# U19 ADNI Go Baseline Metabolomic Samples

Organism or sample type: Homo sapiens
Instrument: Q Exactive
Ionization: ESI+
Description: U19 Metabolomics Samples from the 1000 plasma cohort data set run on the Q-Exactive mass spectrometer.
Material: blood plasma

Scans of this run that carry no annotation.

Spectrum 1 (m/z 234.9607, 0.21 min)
(80.9484 17)
(84.0812 5)
(90.9771 33)
(98.9192 78)
(100.9172 7)
(106.9507 5)
(120.0032 6)
(136.0856 5)
(177.0247 8)
(177.0609 100)
(229.0235 4)

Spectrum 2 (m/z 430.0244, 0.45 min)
(59.0529 4)
(62.9568 5)
(62.9824 9)
(80.9484 9)
(91.8888 6)
(104.9925 11)
(107.9804 5)
(116.9924 11)
(157.1262 6)
(166.9886 6)
(196.0342 64)
(197.0375 6)
(210.0498 7)
(221.0030 20)
(372.0659 100)
(373.0691 8)

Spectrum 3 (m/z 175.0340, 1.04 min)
(55.9352 15)
(88.9690 13)
(90.9481 7)
(97.0081 24)
(106.9922 71)
(125.0025 100)
(125.9609 7)
(126.9556 10)
(128.9508 74)
(134.0029 7)
(135.9452 27)
(146.9612 34)
(151.9373 9)
(153.9562 9)
(158.0027 37)
(158.9611 9)
(166.0291 9)
(175.0338 21)

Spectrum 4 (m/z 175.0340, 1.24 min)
(55.9351 14)
(88.9689 15)
(97.0080 25)
(106.9922 75)
(107.9507 9)
(125.0025 100)
(125.9611 14)
(126.9555 8)
(128.9508 82)
(135.9454 22)
(146.0598 25)
(146.9612 30)
(148.0184 7)
(151.9372 10)
(153.9556 12)
(158.0027 40)
(166.0287 7)
(175.0340 33)

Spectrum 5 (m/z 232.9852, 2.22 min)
(113.9640 4)
(125.9359 12)
(153.0285 100)
(154.0315 8)
(164.9203 4)
(232.9851 85)

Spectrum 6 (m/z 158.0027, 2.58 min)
(55.9351 38)
(72.0814 9)
(72.9377 13)
(78.9976 16)
(88.9688 8)
(90.9480 14)
(90.9770 26)
(97.0079 49)
(98.0967 6)
(106.9921 84)
(107.9507 8)
(113.9638 44)
(125.0025 100)
(128.9507 50)
(131.9742 19)
(135.9452 25)
(146.9611 17)
(153.9557 9)

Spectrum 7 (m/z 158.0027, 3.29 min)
(55.9351 19)
(72.0814 19)
(72.9376 10)
(78.9975 15)
(90.9481 10)
(90.9771 56)
(97.0079 52)
(98.0967 8)
(106.9922 92)
(107.9505 8)
(113.9638 35)
(125.0025 100)
(125.9609 7)
(128.9507 35)
(131.9741 20)
(135.9452 19)
(146.9612 12)
(153.9558 8)

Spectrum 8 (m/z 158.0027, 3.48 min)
(55.9351 23)
(70.0658 8)
(72.0814 32)
(72.9377 9)
(78.9976 15)
(88.9689 7)
(90.9481 9)
(90.9771 81)
(97.0079 50)
(98.0968 18)
(106.9921 95)
(107.9507 8)
(113.9638 33)
(125.0025 100)
(128.9507 35)
(131.9742 19)
(135.9451 19)
(146.9612 16)

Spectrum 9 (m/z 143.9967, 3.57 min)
(58.0658 5)
(62.9297 5)
(72.0814 16)
(84.9601 48)
(98.0967 4)
(100.1124 100)
(102.9705 9)
(103.9558 5)
(114.1153 29)
(120.0236 9)
(120.9809 4)
(121.9662 29)

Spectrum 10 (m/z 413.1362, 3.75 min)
(64.9780 5)
(80.9483 22)
(82.9454 5)
(90.9770 33)
(121.0258 4)
(142.9384 100)
(144.9341 7)
(156.2057 5)
(158.9640 5)
(220.9343 6)
(278.8928 6)
(288.9220 6)

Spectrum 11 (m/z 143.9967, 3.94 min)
(58.0658 5)
(62.9297 6)
(72.0814 19)
(84.9601 52)
(100.1124 100)
(102.9705 10)
(103.9558 10)
(114.1152 24)
(120.0236 10)
(120.9809 5)
(121.9662 41)

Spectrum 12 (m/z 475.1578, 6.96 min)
(52.9388 6)
(80.9485 9)
(83.9557 9)
(90.9771 100)
(172.1995 7)
(177.8619 7)
(241.8777 9)
(287.7678 8)
(306.8695 9)
(309.2789 10)
(326.2001 7)
(327.2271 13)
(427.3183 8)
(466.1870 8)
